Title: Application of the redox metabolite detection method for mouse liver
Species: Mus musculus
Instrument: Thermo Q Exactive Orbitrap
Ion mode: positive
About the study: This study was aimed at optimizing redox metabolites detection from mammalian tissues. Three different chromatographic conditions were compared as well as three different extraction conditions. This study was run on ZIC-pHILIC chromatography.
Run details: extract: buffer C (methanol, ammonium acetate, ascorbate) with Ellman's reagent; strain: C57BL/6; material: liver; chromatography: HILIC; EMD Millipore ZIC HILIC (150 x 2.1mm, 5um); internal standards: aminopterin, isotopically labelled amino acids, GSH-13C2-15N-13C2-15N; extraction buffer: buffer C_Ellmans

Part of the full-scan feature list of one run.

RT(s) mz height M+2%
341 832.583 4.9e4 -
341 194.175 3.8e4 -
341 111.092 3.1e4 -
343 176.066 7.1e4 -
343 463.147 3.8e4 -
343 225.196 3.0e4 -
343 225.087 3.0e4 -
343 601.522 2.8e4 -
344 205.120 1.9e5 -
344 165.051 5.8e4 -
344 84.044 5.3e4 -
344 140.118 4.0e4 -
344 280.162 4.0e4 -
344 265.179 3.8e4 -
344 155.082 3.5e4 -
344 462.925 3.5e4 -
344 113.071 3.4e4 -
344 143.107 3.0e4 -
346 168.077 1.9e5 -
346 367.005 1.8e5 -
346 200.184 8.1e4 -
346 192.168 6.2e4 -
346 141.091 4.1e4 -
346 355.116 4.0e4 -
347 410.969 1.2e5 -
347 163.079 1.1e5 -
347 137.040 9.3e4 -
347 76.076 7.9e4 -
347 155.107 6.7e4 -
347 152.071 5.9e4 -
347 115.112 5.1e4 -
347 287.221 3.3e4 -
347 185.092 3.1e4 -
349 204.104 9.6e4 -
349 101.060 4.6e4 -
349 139.112 4.0e4 -
350 186.112 1.7e5 -
350 157.061 6.8e4 -
350 282.221 6.6e4 -
352 204.107 2.1e5 -
352 156.077 1.6e5 -
352 207.080 1.5e5 -
352 110.071 1.3e5 -
352 448.060 1.0e5 -
352 181.028 8.7e4 -
352 264.072 7.3e4 -
352 319.139 6.8e4 -
352 264.155 5.4e4 -
352 154.098 4.3e4 -
353 807.571 2.7e5 -
353 520.340 2.6e5 -
353 455.163 2.6e5 -
353 241.079 2.5e5 -
353 202.119 2.4e5 -
353 524.371 2.2e5 -
353 756.551 1.3e5 -
353 811.601 1.1e5 -
353 116.071 9.8e4 -
353 184.060 8.7e4 -
353 199.085 8.4e4 -
353 193.155 8.2e4 -
353 373.061 7.8e4 -
353 202.071 6.5e4 -
353 137.089 5.6e4 -
353 421.322 5.5e4 -
353 230.096 4.3e4 -
355 188.092 2.0e5 -
355 102.091 1.6e5 -
355 233.113 1.3e5 -
355 270.084 1.1e5 -
355 232.129 1.1e5 -
355 239.102 9.9e4 -
355 468.389 8.4e4 -
355 522.355 7.9e4 -
355 179.107 6.6e4 -
355 73.076 5.5e4 -
356 313.052 1.4e5 -
356 358.980 1.1e5 -
356 106.086 9.3e4 -
356 298.347 7.3e4 -
356 156.138 6.7e4 -
356 103.956 6.3e4 -
358 100.112 2.0e5 -
358 159.028 1.7e5 -
358 332.096 1.6e5 -
358 283.129 1.5e5 -
358 519.115 1.4e5 -
358 284.099 8.3e4 -
358 112.050 8.2e4 -
358 342.177 7.5e4 -
358 570.456 6.8e4 -
358 91.769 4.6e4 -
359 313.143 1.4e5 -
359 115.095 8.1e4 -
359 372.066 7.3e4 -
359 588.446 4.9e4 -
361 415.042 2.0e5 -
361 87.100 1.9e5 -
361 204.144 9.5e4 -
361 372.150 8.4e4 -
361 493.306 7.0e4 -
362 473.178 2.9e5 -
362 131.162 1.8e5 -
362 205.086 1.2e5 -
362 315.149 1.1e5 -
362 98.071 7.9e4 -
364 140.068 1.3e5 -
364 92.110 1.2e5 -
365 253.129 1.3e5 -
365 403.305 1.1e5 -
365 325.143 1.1e5 -
365 192.050 9.8e4 -
365 218.139 7.7e4 -
366 257.147 2.2e5 -
366 497.133 1.9e5 -
366 156.991 9.7e4 -
366 236.222 9.7e4 -
366 305.268 7.3e4 -
366 614.482 7.3e4 -
366 380.337 6.9e4 -
368 322.295 1.1e5 -
368 479.149 9.1e4 -
368 192.168 8.3e4 -
368 194.022 7.7e4 -
368 225.087 5.5e4 -
369 176.139 1.3e5 -
369 249.061 1.2e5 -
369 482.405 1.2e5 -
369 102.055 1.2e5 -
369 144.081 1.1e5 -
369 444.331 1.0e5 -
369 365.228 8.2e4 -
371 118.072 2.4e5 -
371 146.060 1.7e5 -
371 664.461 1.2e5 -
371 172.170 1.0e5 -
371 147.076 9.9e4 -
371 294.227 6.5e4 -
371 151.058 5.2e4 -
372 227.079 1.2e5 -
372 249.146 6.9e4 -
372 684.201 6.6e4 -
372 251.047 6.1e4 -
372 178.035 4.3e4 -
372 393.176 4.2e4 -
374 84.044 1.9e5 -
374 227.043 1.8e5 -
374 143.082 9.5e4 -
374 163.075 9.1e4 -
374 132.081 7.9e4 -
374 243.053 6.2e4 -
374 236.113 3.8e4 -
375 171.076 2.8e5 -
375 129.066 2.6e5 -
375 526.431 1.2e5 -
375 170.970 7.5e4 -
375 115.964 7.1e4 -
375 374.063 6.5e4 -
375 169.134 5.2e4 -
375 291.253 4.3e4 -
375 262.165 4.2e4 -
377 159.092 9.3e4 -
377 161.092 7.6e4 -
377 229.235 4.0e4 -
377 197.154 3.5e4 -
378 417.040 1.1e5 -
378 209.013 8.6e4 -
378 297.058 7.1e4 -
378 126.066 6.2e4 -
378 628.551 5.4e4 -
378 876.799 5.1e4 -
378 309.227 5.0e4 -
378 244.191 4.3e4 -
378 200.165 4.1e4 -
378 220.182 4.0e4 -
378 225.196 3.9e4 -
378 358.201 3.6e4 -
378 150.103 3.6e4 -
378 158.986 3.3e4 -
380 121.040 6.3e4 -
380 253.180 5.4e4 -
380 258.108 4.5e4 -
380 166.108 3.9e4 -
380 476.321 3.6e4 -
380 72.081 3.6e4 -
381 318.191 1.8e5 -
381 327.253 6.3e4 -
381 160.018 6.1e4 -
381 518.432 5.8e4 -
381 240.142 5.3e4 -
381 361.015 4.5e4 -
381 157.134 4.3e4 -
381 129.139 4.1e4 -
381 280.162 3.4e4 -
381 221.139 3.2e4 -
383 119.086 1.1e5 -
383 203.103 8.7e4 -
383 600.520 6.7e4 -
383 380.241 6.5e4 -
383 521.381 5.7e4 -
383 288.144 4.4e4 -
383 903.818 3.4e4 -
384 176.128 9.8e4 -
384 524.371 7.6e4 -
384 114.055 7.6e4 -
384 362.218 7.4e4 -
384 364.342 4.6e4 -
384 355.115 4.1e4 -
384 187.097 4.1e4 -
384 240.078 3.8e4 -
384 473.103 3.7e4 -
384 684.612 3.7e4 -
384 210.196 3.5e4 -
384 234.135 3.5e4 -
384 155.154 3.0e4 -
386 128.954 2.4e5 -
386 316.175 2.1e5 -
386 408.272 6.9e4 -
386 342.212 5.3e4 -
386 261.121 4.8e4 -
386 216.979 4.6e4 -
386 877.804 3.5e4 -
386 235.913 2.9e4 -
387 201.087 2.1e5 -
387 319.136 1.9e5 -
387 656.582 4.3e4 -
387 145.986 4.2e4 -
387 159.157 3.1e4 -
387 119.016 2.8e4 -
389 808.580 7.3e4 -
389 520.339 7.1e4 -
389 144.927 6.2e4 -
389 780.550 5.3e4 -
389 146.081 4.8e4 -
389 785.585 4.5e4 -
389 811.602 4.0e4 -
389 732.550 2.8e4 -
390 295.128 1.5e5 -
392 112.051 2.8e5 -
392 244.093 2.7e5 -
392 159.076 2.3e5 -
392 218.113 2.0e5 -
392 111.055 1.4e5 -
392 222.097 6.8e4 -
392 138.061 6.4e4 -
392 113.000 4.7e4 -
392 312.362 4.5e4 -
392 493.408 4.4e4 -
392 308.279 4.2e4 -
392 158.058 3.9e4 -
392 183.102 3.3e4 -
392 128.082 3.2e4 -
394 838.163 2.3e5 12
394 306.191 6.8e4 -
394 435.300 6.4e4 -
394 208.934 6.3e4 -
394 187.037 5.0e4 -
394 275.258 3.9e4 -
394 614.181 3.7e4 -
394 157.054 3.3e4 -
394 173.092 3.3e4 -
395 464.373 2.1e5 -
395 74.098 3.9e4 -
395 207.124 3.2e4 -
395 139.087 3.1e4 -
395 111.092 3.0e4 -
395 73.076 2.8e4 -
397 141.066 1.9e5 -
397 266.075 1.6e5 -
397 492.405 1.2e5 -
397 322.187 6.4e4 -
397 275.160 6.3e4 -
397 196.980 6.2e4 -
397 388.393 3.4e4 -
397 167.093 2.6e4 -
398 186.076 5.9e4 -
398 138.091 3.4e4 -
400 245.161 1.4e5 -
400 224.113 7.6e4 -
400 352.124 5.2e4 -
400 357.283 3.1e4 -
400 759.221 2.6e4 -
401 174.998 2.0e5 -
401 162.112 5.9e4 -
401 269.113 4.5e4 -
401 177.055 4.0e4 -
401 235.154 3.3e4 -
401 550.217 3.0e4 -
401 220.199 2.7e4 -
403 205.118 1.7e5 -
403 191.103 1.4e5 -
403 214.984 1.2e5 -
403 229.154 9.3e4 -
403 573.492 7.8e4 -
403 292.175 5.4e4 -
403 156.138 5.2e4 -
403 289.274 4.0e4 -
403 294.181 3.6e4 -
403 247.227 3.0e4 -
403 230.175 2.5e4 -
404 204.087 1.4e5 -
404 367.143 9.9e4 -
404 360.202 5.6e4 -
404 217.068 4.1e4 -
404 166.108 3.5e4 -
404 118.069 3.2e4 -
404 109.101 2.6e4 -
406 187.108 1.7e5 -
406 282.083 7.3e4 -
406 142.086 3.5e4 -
406 168.113 3.0e4 -
407 197.005 8.5e4 -
407 220.118 4.4e4 -
407 149.082 3.3e4 -
407 317.149 3.0e4 -
409 175.023 1.4e5 -
409 267.059 5.8e4 -
409 230.916 4.9e4 -
409 314.160 4.6e4 -
409 488.301 3.6e4 -
409 236.998 3.4e4 -
409 476.322 3.1e4 -
409 405.300 2.9e4 -
410 153.041 6.0e4 -
410 218.987 4.9e4 -
410 150.103 2.7e4 -
412 188.128 2.6e5 -
412 200.122 3.7e4 -
412 246.095 3.5e4 -
412 203.103 3.0e4 -
412 122.060 2.9e4 -
412 236.150 2.9e4 -
413 188.103 4.5e4 -
413 221.139 3.2e4 -
413 159.092 2.7e4 -
413 162.998 2.6e4 -
413 173.154 2.5e4 -
415 164.067 6.0e4 -
415 168.077 3.3e4 -
415 157.134 3.2e4 -
416 243.170 3.6e4 -
416 236.113 2.9e4 -
416 123.081 2.6e4 -
418 175.071 2.9e5 -
418 158.045 1.8e5 -
418 197.053 1.5e5 -
418 614.180 4.1e4 -
418 149.100 2.9e4 -
418 229.118 2.7e4 -
419 217.118 1.1e5 -
419 257.074 8.2e4 -
419 185.165 5.7e4 -
419 198.124 4.3e4 -
419 158.986 3.8e4 -
419 232.169 3.5e4 -
419 225.196 3.5e4 -
419 124.039 3.5e4 -
419 198.113 3.4e4 -
419 81.045 3.2e4 -
419 275.258 2.8e4 -
421 244.079 1.9e5 -
421 214.032 7.9e4 -
421 170.165 5.4e4 -
421 440.139 5.1e4 -
421 168.123 4.2e4 -
421 128.071 3.9e4 -
421 376.059 3.8e4 -
421 808.581 3.5e4 -
421 614.483 3.5e4 -
422 162.050 1.7e5 -
422 390.076 1.2e5 -
422 172.133 7.7e4 -
422 129.102 6.5e4 -
422 238.086 5.5e4 -
422 211.169 4.1e4 -
422 243.965 3.9e4 -
422 220.182 3.8e4 -
422 84.081 3.7e4 -
422 171.090 3.6e4 -
422 168.138 3.3e4 -
422 125.096 2.9e4 -
424 124.100 2.1e5 -
424 176.092 1.3e5 -
424 120.066 1.2e5 -
424 192.074 6.9e4 -
424 202.043 6.2e4 -
424 216.123 5.0e4 -
424 77.091 4.4e4 -
424 301.111 4.1e4 -
424 448.350 3.7e4 -
424 177.091 2.8e4 -
424 170.085 2.7e4 -
425 177.087 1.0e5 -
425 733.255 8.5e4 -
425 118.082 8.4e4 -
425 616.478 7.7e4 -
425 188.054 5.3e4 -
425 150.113 4.5e4 -
425 155.154 3.6e4 -
425 200.968 3.0e4 -
